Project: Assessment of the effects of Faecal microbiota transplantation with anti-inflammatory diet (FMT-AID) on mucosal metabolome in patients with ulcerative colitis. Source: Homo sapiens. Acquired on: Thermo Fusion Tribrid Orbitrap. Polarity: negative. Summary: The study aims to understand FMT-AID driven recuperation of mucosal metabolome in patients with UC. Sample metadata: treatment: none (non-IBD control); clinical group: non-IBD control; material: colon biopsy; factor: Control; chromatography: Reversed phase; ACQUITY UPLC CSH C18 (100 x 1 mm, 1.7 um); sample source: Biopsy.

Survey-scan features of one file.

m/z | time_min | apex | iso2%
621.3062 | 10.34 | 1.9e4 | -
311.2300 | 10.34 | 1.3e4 | -
815.5535 | 10.34 | 1.2e4 | -
584.5158 | 10.34 | 1.2e4 | -
227.1290 | 10.34 | 1.0e4 | -
178.9773 | 10.34 | 8.8e3 | -
309.1533 | 10.37 | 2.0e4 | -
291.1602 | 10.40 | 7.0e4 | -
408.3121 | 10.40 | 3.2e4 | -
589.3497 | 10.40 | 3.0e4 | -
339.2153 | 10.40 | 2.0e4 | -
331.2047 | 10.43 | 4.6e4 | -
341.2334 | 10.43 | 3.4e4 | -
327.1915 | 10.46 | 7.2e4 | -
376.1556 | 10.46 | 6.2e4 | -
267.1967 | 10.46 | 4.7e4 | -
325.1737 | 10.46 | 2.7e4 | -
448.2472 | 10.46 | 2.0e4 | -
536.2997 | 10.46 | 1.4e4 | -
276.1721 | 10.46 | 1.3e4 | -
301.2174 | 10.49 | 5.1e4 | -
341.2069 | 10.49 | 4.5e4 | -
355.2047 | 10.49 | 3.9e4 | -
378.2419 | 10.49 | 2.4e4 | -
439.2338 | 10.49 | 2.3e4 | -
535.3105 | 10.49 | 1.5e4 | -
596.2925 | 10.49 | 1.4e4 | -
528.2639 | 10.49 | 1.3e4 | -
397.2268 | 10.49 | 1.3e4 | -
341.2700 | 10.49 | 1.1e4 | -
566.2504 | 10.52 | 3.2e4 | -
598.3082 | 10.52 | 1.9e4 | -
375.2389 | 10.52 | 1.8e4 | -
854.5928 | 10.52 | 1.8e4 | -
419.2570 | 10.55 | 1.3e5 | -
743.4131 | 10.55 | 9.6e4 | -
509.2885 | 10.55 | 9.4e4 | -
522.2838 | 10.55 | 9.1e4 | -
243.1967 | 10.55 | 8.3e4 | -
600.3239 | 10.55 | 6.5e4 | -
475.2661 | 10.55 | 6.2e4 | -
401.2464 | 10.55 | 5.8e4 | -
828.5771 | 10.55 | 5.7e4 | -
484.2764 | 10.55 | 3.5e4 | -
337.1844 | 10.55 | 3.2e4 | -
173.9261 | 10.55 | 3.1e4 | -
620.2927 | 10.55 | 2.9e4 | -
260.0317 | 10.55 | 2.3e4 | -
283.2281 | 10.55 | 2.1e4 | -
751.5489 | 10.55 | 2.0e4 | -
337.2059 | 10.55 | 1.6e4 | -
746.5139 | 10.55 | 1.5e4 | -
232.9319 | 10.55 | 1.2e4 | -
185.1183 | 10.55 | 1.2e4 | -
342.1829 | 10.55 | 1.1e4 | -
399.2307 | 10.55 | 1.0e4 | -
722.5136 | 10.58 | 1.1e5 | 11
275.1689 | 10.58 | 7.9e4 | -
315.1968 | 10.58 | 5.1e4 | -
353.2158 | 10.58 | 3.9e4 | -
91.0050 | 10.58 | 3.6e4 | -
358.1450 | 10.58 | 3.5e4 | -
726.5645 | 10.58 | 2.6e4 | -
355.3219 | 10.58 | 2.4e4 | -
852.5771 | 10.58 | 2.4e4 | -
520.3773 | 10.58 | 2.4e4 | -
299.2229 | 10.58 | 2.0e4 | -
800.5455 | 10.58 | 1.3e4 | -
434.2759 | 10.58 | 9.6e3 | -
586.3156 | 10.61 | 6.4e4 | -
305.1760 | 10.61 | 6.1e4 | -
653.3447 | 10.61 | 4.6e4 | -
377.2731 | 10.61 | 3.6e4 | -
129.9362 | 10.61 | 1.9e4 | -
311.1795 | 10.61 | 1.8e4 | -
832.6086 | 10.61 | 1.6e4 | -
372.3122 | 10.61 | 1.5e4 | -
294.1833 | 10.61 | 1.5e4 | -
84.9905 | 10.61 | 1.4e4 | -
531.2731 | 10.61 | 1.3e4 | -
329.2699 | 10.61 | 1.2e4 | -
321.2112 | 10.61 | 1.1e4 | -
437.2911 | 10.64 | 8.6e4 | -
391.2859 | 10.64 | 5.6e4 | -
285.2437 | 10.64 | 4.1e4 | -
325.1753 | 10.64 | 2.7e4 | -
377.2464 | 10.64 | 2.7e4 | -
503.2653 | 10.64 | 2.0e4 | -
311.1601 | 10.64 | 1.7e4 | -
339.1904 | 10.64 | 1.2e4 | -
742.5404 | 10.64 | 1.2e4 | -
423.2519 | 10.67 | 1.2e5 | -
360.1607 | 10.67 | 5.7e4 | -
403.2620 | 10.67 | 5.0e4 | -
303.2003 | 10.67 | 2.2e4 | -
339.1639 | 10.67 | 2.2e4 | -
764.5247 | 10.67 | 2.2e4 | -
452.2867 | 10.67 | 1.8e4 | -
339.1879 | 10.67 | 1.4e4 | -
831.5970 | 10.67 | 1.1e4 | -
885.5509 | 10.67 | 9.8e3 | -
546.3930 | 10.70 | 7.7e4 | -
407.2570 | 10.70 | 4.1e4 | -
518.2500 | 10.70 | 3.3e4 | -
606.3028 | 10.70 | 3.0e4 | -
367.2313 | 10.70 | 2.7e4 | -
740.5243 | 10.70 | 2.2e4 | -
421.2268 | 10.70 | 2.0e4 | -
249.1532 | 10.70 | 2.0e4 | -
554.4793 | 10.70 | 1.7e4 | -
767.5437 | 10.70 | 1.6e4 | -
539.4323 | 10.70 | 1.5e4 | -
448.2553 | 10.70 | 1.4e4 | -
548.4090 | 10.70 | 1.2e4 | -
384.1613 | 10.70 | 1.1e4 | -
321.2204 | 10.70 | 1.1e4 | -
261.0242 | 10.70 | 1.0e4 | -
381.2321 | 10.70 | 9.7e3 | -
309.1749 | 10.73 | 4.7e4 | -
532.3022 | 10.73 | 3.0e4 | -
285.1263 | 10.73 | 2.3e4 | -
270.2156 | 10.73 | 1.8e4 | -
403.1639 | 10.73 | 1.6e4 | -
130.9282 | 10.73 | 1.4e4 | -
500.2523 | 10.73 | 1.1e4 | -
311.2315 | 10.73 | 1.1e4 | -
355.1583 | 10.76 | 8.7e4 | -
243.1967 | 10.76 | 5.4e4 | -
474.2862 | 10.76 | 4.6e4 | -
363.1241 | 10.76 | 4.1e4 | -
395.2440 | 10.76 | 2.8e4 | -
284.2234 | 10.76 | 2.0e4 | -
291.1641 | 10.76 | 1.6e4 | -
405.1739 | 10.76 | 1.3e4 | -
568.2659 | 10.78 | 1.2e5 | -
375.2307 | 10.78 | 7.3e4 | -
173.5380 | 10.78 | 6.4e4 | -
447.3329 | 10.78 | 4.2e4 | -
442.1665 | 10.78 | 4.2e4 | -
600.2038 | 10.78 | 3.7e4 | -
325.1186 | 10.78 | 1.6e4 | -
125.0692 | 10.78 | 1.3e4 | -
377.2825 | 10.78 | 1.3e4 | -
594.3961 | 10.78 | 1.2e4 | -
592.2658 | 10.78 | 1.2e4 | -
339.1306 | 10.78 | 9.6e3 | -
227.1290 | 10.78 | 9.6e3 | -
115.9065 | 10.78 | 8.9e3 | -
293.1795 | 10.81 | 1.0e5 | -
305.2488 | 10.81 | 7.1e4 | -
545.2770 | 10.81 | 2.2e4 | -
335.2636 | 10.81 | 2.0e4 | -
395.2629 | 10.81 | 1.5e4 | -
402.2497 | 10.81 | 1.4e4 | -
494.3257 | 10.81 | 1.3e4 | -
213.0228 | 10.81 | 9.8e3 | -
393.2779 | 10.84 | 7.4e4 | -
509.3963 | 10.84 | 3.7e4 | -
612.3312 | 10.84 | 3.7e4 | -
325.1737 | 10.84 | 2.6e4 | -
381.2470 | 10.84 | 2.4e4 | -
496.3412 | 10.84 | 2.0e4 | -
333.2205 | 10.87 | 5.0e4 | -
632.3185 | 10.87 | 4.9e4 | -
554.3022 | 10.87 | 3.0e4 | -
301.2386 | 10.87 | 2.7e4 | -
367.2466 | 10.87 | 2.0e4 | -
335.2176 | 10.87 | 1.4e4 | -
65.3700 | 10.87 | 1.4e4 | -
458.2679 | 10.87 | 1.4e4 | -
448.3366 | 10.87 | 1.4e4 | -
656.3186 | 10.87 | 1.2e4 | -
747.4000 | 10.90 | 7.0e4 | 29
489.2611 | 10.90 | 3.4e4 | -
774.4191 | 10.90 | 3.1e4 | -
843.3749 | 10.90 | 2.7e4 | -
519.2520 | 10.90 | 2.1e4 | -
709.4073 | 10.90 | 1.7e4 | -
504.3097 | 10.90 | 1.3e4 | -
544.2661 | 10.93 | 5.6e4 | -
489.2861 | 10.93 | 4.3e4 | -
576.2042 | 10.93 | 1.6e4 | -
594.2819 | 10.93 | 1.3e4 | -
186.1135 | 10.93 | 1.2e4 | -
596.2925 | 10.93 | 1.1e4 | -
776.5437 | 10.93 | 1.0e4 | -
295.2280 | 10.96 | 7.1e4 | -
727.4185 | 10.96 | 5.5e4 | -
477.3434 | 10.96 | 4.5e4 | -
492.3461 | 10.96 | 3.9e4 | -
725.4023 | 10.96 | 2.3e4 | -
554.3828 | 10.96 | 2.0e4 | -
467.3143 | 10.96 | 1.8e4 | -
408.2604 | 10.96 | 1.2e4 | -
537.4163 | 10.96 | 1.1e4 | -
169.0869 | 10.96 | 9.2e3 | -
147.0298 | 10.96 | 8.8e3 | -
475.2898 | 10.96 | 8.6e3 | -
447.2518 | 10.99 | 4.6e4 | -
299.0312 | 10.99 | 4.0e4 | -
